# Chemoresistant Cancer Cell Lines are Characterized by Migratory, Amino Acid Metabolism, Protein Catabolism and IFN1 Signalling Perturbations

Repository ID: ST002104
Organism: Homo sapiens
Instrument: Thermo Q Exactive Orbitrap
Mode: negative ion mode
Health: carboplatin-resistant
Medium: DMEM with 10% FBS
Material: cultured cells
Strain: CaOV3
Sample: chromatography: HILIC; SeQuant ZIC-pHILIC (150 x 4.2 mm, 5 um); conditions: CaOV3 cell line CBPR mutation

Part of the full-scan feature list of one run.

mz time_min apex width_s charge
647.873 13.52 8.6e5 14 -
948.723 13.52 8.6e5 22 -
480.852 13.52 7.3e5 14 -
652.789 13.54 2.3e6 27 -
100.001 13.54 1.8e6 34 -
201.038 13.54 1.2e6 16 -
904.761 13.54 1.0e6 19 -
558.948 13.54 8.4e5 15 -
386.926 13.54 6.6e5 11 -
494.871 13.54 6.2e5 20 -
470.909 13.54 6.0e5 11 -
153.017 13.55 3.6e6 20 -
496.948 13.55 2.1e6 16 -
437.917 13.55 1.5e6 11 -
101.024 13.55 1.5e6 20 -
245.027 13.55 1.3e6 14 -
563.890 13.55 1.2e6 15 -
228.908 13.55 1.1e6 5 -
352.945 13.55 1.1e6 15 -
426.924 13.55 1.0e6 15 -
1089.634 13.55 9.8e5 15 -
312.952 13.55 9.0e5 17 -
490.899 13.55 8.9e5 22 -
258.981 13.55 8.5e5 21 -
633.297 13.55 8.1e5 42 -
285.020 13.55 8.0e5 16 -
250.093 13.55 7.8e5 10 -
298.973 13.55 7.2e5 13 -
367.105 13.55 7.2e5 17 -
280.103 13.57 2.9e6 14 -
139.001 13.57 1.7e6 17 -
580.931 13.57 1.4e6 13 -
412.966 13.57 1.2e6 15 -
616.872 13.57 8.8e5 23 -
149.045 13.57 8.7e5 16 -
1182.629 13.57 8.0e5 11 -
738.111 13.57 7.8e5 11 -
845.225 13.57 7.2e5 6 -
928.712 13.57 6.8e5 5 -
322.934 13.57 6.5e5 19 -
263.038 13.57 5.8e5 11 -
188.911 13.57 5.5e5 8 -
188.962 13.57 5.5e5 6 -
113.024 13.58 2.6e6 20 -
758.769 13.58 2.0e6 9 -
479.908 13.58 1.4e6 16 -
112.985 13.58 1.4e6 20 -
342.963 13.58 1.2e6 16 -
390.984 13.58 1.1e6 16 -
320.955 13.58 9.0e5 10 -
686.779 13.58 8.8e5 23 -
972.680 13.58 7.8e5 21 -
214.991 13.58 7.7e5 24 -
301.767 13.58 7.4e5 21 -
678.872 13.58 7.3e5 11 -
552.899 13.58 6.4e5 11 -
323.905 13.58 6.2e5 9 -
244.965 13.58 5.9e5 11 -
337.897 13.58 5.7e5 16 -
474.966 13.60 1.6e6 15 -
521.899 13.60 1.6e6 8 -
700.854 13.60 8.7e5 18 -
388.906 13.60 8.3e5 19 -
825.226 13.60 8.1e5 9 -
669.855 13.61 8.3e5 16 -
280.963 13.61 8.2e5 15 -
538.333 13.61 7.2e5 15 -
695.307 13.61 5.7e5 5 -
864.728 13.63 1.4e6 31 -
87.009 13.63 1.1e6 5 -
194.868 13.64 3.8e6 86 -
510.908 13.64 8.5e5 22 -
926.743 13.64 6.5e5 8 -
167.021 13.66 7.7e5 15 -
658.863 13.66 7.2e5 17 -
463.370 13.66 7.0e5 19 -
119.035 13.67 1.5e6 23 -
87.008 13.67 1.3e6 5 -
574.881 13.67 1.1e6 23 -
489.480 13.67 1.0e6 14 -
1037.655 13.67 7.3e5 9 -
509.489 13.67 6.7e5 14 -
937.734 13.67 5.9e5 20 -
315.401 13.67 5.9e5 13 -
352.062 13.69 1.1e6 10 -
524.420 13.69 9.2e5 11 -
232.020 13.69 8.4e5 13 -
657.445 13.69 7.0e5 12 -
379.387 13.69 6.6e5 5 -
272.937 13.69 6.1e5 5 -
292.041 13.70 8.8e5 13 -
516.352 13.70 7.4e5 12 -
500.470 13.70 5.6e5 7 -
330.080 13.72 3.9e6 15 1
724.075 13.72 1.7e6 14 -
314.023 13.72 1.2e6 10 -
864.726 13.72 1.2e6 9 -
398.005 13.72 8.9e5 12 -
425.507 13.72 7.7e5 14 -
478.489 13.73 1.7e6 13 -
87.009 13.73 1.2e6 7 -
471.438 13.73 8.8e5 7 -
615.453 13.73 7.6e5 13 -
584.453 13.73 7.2e5 13 -
591.817 13.73 7.1e5 42 -
542.462 13.73 6.9e5 15 -
460.447 13.73 6.7e5 8 -
542.008 13.73 6.5e5 15 -
562.034 13.73 6.0e5 6 -
148.983 13.73 5.8e5 33 -
662.100 13.75 2.7e6 15 1
684.083 13.75 1.7e6 17 -
531.471 13.75 1.2e6 14 -
520.480 13.75 1.1e6 17 -
458.026 13.75 1.1e6 11 -
220.082 13.75 1.0e6 11 -
738.110 13.75 1.0e6 6 -
563.991 13.75 9.5e5 15 -
573.462 13.75 8.7e5 13 -
380.890 13.75 8.6e5 17 -
228.894 13.75 8.6e5 21 -
436.044 13.75 8.5e5 12 -
400.781 13.75 7.0e5 8 -
121.040 13.75 6.8e5 27 -
520.026 13.75 6.1e5 7 -
418.904 13.75 5.7e5 6 -
309.102 13.76 2.0e6 15 -
374.044 13.76 8.9e5 15 -
716.128 13.76 8.9e5 10 -
377.901 13.76 8.2e5 5 -
392.055 13.76 7.7e5 11 -
830.040 13.76 7.1e5 7 -
467.498 13.78 1.3e6 15 -
168.973 13.78 9.6e5 98 -
513.430 13.78 8.4e5 15 -
562.469 13.78 8.1e5 6 -
725.078 13.78 6.7e5 9 -
633.796 13.78 6.4e5 6 -
988.744 13.78 6.0e5 9 -
323.905 13.78 5.9e5 8 -
296.906 13.79 2.3e6 92 -
508.042 13.79 1.8e6 13 -
746.057 13.79 1.2e6 11 -
939.702 13.79 9.6e5 7 -
626.444 13.79 9.1e5 12 -
320.934 13.79 8.9e5 13 -
847.915 13.79 8.0e5 10 -
708.372 13.79 7.5e5 10 -
679.427 13.79 5.9e5 5 -
429.447 13.79 5.5e5 12 -
105.936 13.81 4.1e6 84 -
530.024 13.81 2.3e6 12 -
340.077 13.81 2.0e6 13 -
114.936 13.81 1.9e6 65 -
573.988 13.81 1.2e6 12 -
592.024 13.81 1.0e6 9 -
214.970 13.81 9.4e5 15 -
778.788 13.81 9.3e5 13 -
972.678 13.81 8.2e5 9 -
763.934 13.81 8.0e5 12 -
728.383 13.81 7.4e5 7 -
207.004 13.81 6.3e5 7 -
232.980 13.81 5.7e5 7 -
552.006 13.82 2.2e6 12 -
842.759 13.82 1.1e6 10 -
436.498 13.82 9.8e5 15 -
697.988 13.82 7.9e5 11 -
276.970 13.82 7.8e5 14 -
196.866 13.84 3.8e6 85 -
171.006 13.84 3.0e6 15 -
424.059 13.84 2.4e6 11 -
192.988 13.84 2.2e6 14 -
657.970 13.84 1.9e6 9 -
635.988 13.84 1.4e6 14 -
741.952 13.84 1.1e6 15 -
719.970 13.84 1.1e6 11 -
468.024 13.84 1.1e6 11 -
549.428 13.84 8.5e5 10 -
1165.806 13.84 8.3e5 12 -
197.022 13.84 8.0e5 12 -
803.952 13.84 7.2e5 7 -
254.989 13.84 6.9e5 11 -
591.418 13.84 6.7e5 5 -
402.077 13.85 1.9e6 13 -
864.740 13.85 1.7e6 6 -
614.006 13.85 1.2e6 12 -
975.859 13.85 1.1e6 9 -
679.951 13.85 1.1e6 5 -
1059.843 13.85 9.4e5 8 -
492.869 13.85 8.5e5 9 -
152.996 13.85 8.1e5 9 -
212.999 13.85 6.0e5 12 -
446.042 13.87 3.1e6 13 -
319.099 13.87 1.6e6 13 -
362.059 13.87 1.4e6 8 -
256.095 13.87 1.1e6 15 -
935.761 13.87 9.1e5 6 -
290.932 13.87 8.8e5 32 -
869.896 13.87 6.3e5 6 -
711.432 13.87 6.1e5 5 -
